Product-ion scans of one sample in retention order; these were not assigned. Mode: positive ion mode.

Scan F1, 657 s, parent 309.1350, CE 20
81.0337 / 17, 84.0444 / 14, 97.0285 / 60, 130.0505 / 94, 142.0510 / 18, 147.0780 / 13,
192.0665 / 15, 208.0614 / 23, 225.0879 / 36, 238.0709 / 17, 273.1068 / 100, 291.1186 / 52

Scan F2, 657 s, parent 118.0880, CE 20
118.0863 / 100

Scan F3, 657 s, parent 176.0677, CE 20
118.0869 / 100

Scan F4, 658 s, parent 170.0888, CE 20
81.0449 / 8, 83.0602 / 15, 96.0685 / 17, 109.0762 / 16, 124.0877 / 100, 125.0909 / 9,
170.0927 / 13

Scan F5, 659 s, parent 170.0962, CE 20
83.0602 / 14, 96.0686 / 13, 97.0767 / 14, 109.0761 / 10, 124.0878 / 100, 170.0941 / 13

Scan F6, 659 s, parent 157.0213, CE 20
98.9756 / 100

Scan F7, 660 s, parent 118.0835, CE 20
118.0866 / 100

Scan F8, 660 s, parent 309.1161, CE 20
81.0334 / 14, 84.0443 / 25, 97.0286 / 56, 130.0510 / 86, 147.0771 / 16, 208.0606 / 35,
225.0869 / 38, 256.0802 / 15, 273.1079 / 100, 291.1173 / 48

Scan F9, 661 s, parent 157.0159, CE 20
98.9758 / 100, 116.9866 / 48

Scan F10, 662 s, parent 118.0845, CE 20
118.0867 / 100

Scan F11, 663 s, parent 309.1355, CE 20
84.0444 / 21, 97.0288 / 53, 130.0502 / 93, 208.0596 / 40, 225.0871 / 51, 256.0837 / 13,
273.1087 / 100, 274.1127 / 18, 291.1177 / 65

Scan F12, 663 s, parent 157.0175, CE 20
98.9758 / 100

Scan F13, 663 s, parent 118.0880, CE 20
118.0868 / 100

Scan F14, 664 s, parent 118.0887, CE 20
118.0867 / 100

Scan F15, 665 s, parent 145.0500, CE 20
84.0444 / 100, 130.0507 / 50

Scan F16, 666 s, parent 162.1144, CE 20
103.0393 / 67, 162.1122 / 100

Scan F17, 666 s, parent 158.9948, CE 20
98.9752 / 100

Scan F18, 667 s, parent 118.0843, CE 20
118.0869 / 100

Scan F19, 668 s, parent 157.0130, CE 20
98.9755 / 100, 116.9866 / 50

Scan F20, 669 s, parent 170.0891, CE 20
83.0601 / 23, 96.0669 / 16, 109.0766 / 15, 124.0878 / 100, 125.0913 / 10

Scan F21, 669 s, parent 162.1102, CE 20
162.1149 / 100

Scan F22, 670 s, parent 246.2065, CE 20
228.1957 / 26, 246.2050 / 100

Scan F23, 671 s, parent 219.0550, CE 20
98.9748 / 100, 116.9867 / 45

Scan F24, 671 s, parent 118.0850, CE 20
118.0865 / 100

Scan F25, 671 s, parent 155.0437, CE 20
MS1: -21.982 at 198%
98.9747 / 100

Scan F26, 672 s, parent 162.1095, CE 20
162.1132 / 100

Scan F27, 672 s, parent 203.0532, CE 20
85.0289 / 100, 101.0086 / 73, 119.0196 / 96

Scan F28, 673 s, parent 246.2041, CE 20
246.2065 / 100

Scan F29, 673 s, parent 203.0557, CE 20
85.0282 / 100, 101.0086 / 87, 119.0200 / 100

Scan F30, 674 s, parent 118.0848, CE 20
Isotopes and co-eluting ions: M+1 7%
118.0867 / 100

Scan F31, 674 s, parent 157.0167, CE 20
98.9748 / 100

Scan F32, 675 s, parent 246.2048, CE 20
70.0645 / 26, 246.2064 / 100

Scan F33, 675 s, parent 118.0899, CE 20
72.0803 / 48, 118.0870 / 100

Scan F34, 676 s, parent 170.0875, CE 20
83.0607 / 21, 96.0674 / 12, 109.0762 / 19, 124.0873 / 100, 125.0907 / 9, 170.0914 / 10

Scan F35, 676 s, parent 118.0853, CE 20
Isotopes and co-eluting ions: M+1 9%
118.0870 / 100

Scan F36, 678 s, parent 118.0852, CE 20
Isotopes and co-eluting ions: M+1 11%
118.0873 / 100

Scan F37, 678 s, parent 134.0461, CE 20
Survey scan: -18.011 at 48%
74.0242 / 100

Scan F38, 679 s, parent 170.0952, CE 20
83.0599 / 19, 96.0680 / 12, 97.0755 / 11, 109.0771 / 13, 124.0877 / 100, 125.0898 / 10,
170.0925 / 25

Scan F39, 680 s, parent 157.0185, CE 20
98.9757 / 100, 110.0714 / 40

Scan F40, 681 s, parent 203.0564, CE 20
85.0281 / 100, 119.0201 / 84

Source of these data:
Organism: Homo sapiens
MS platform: Bruker Impact II QqTOF
Material: serum
Clinical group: compensated NAFLD-related cirrhosis
Method: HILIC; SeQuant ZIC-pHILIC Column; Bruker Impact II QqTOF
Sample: chromatography: HILIC; SeQuant ZIC-pHILIC Column
Data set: Cirrhosis-related metabolomics study
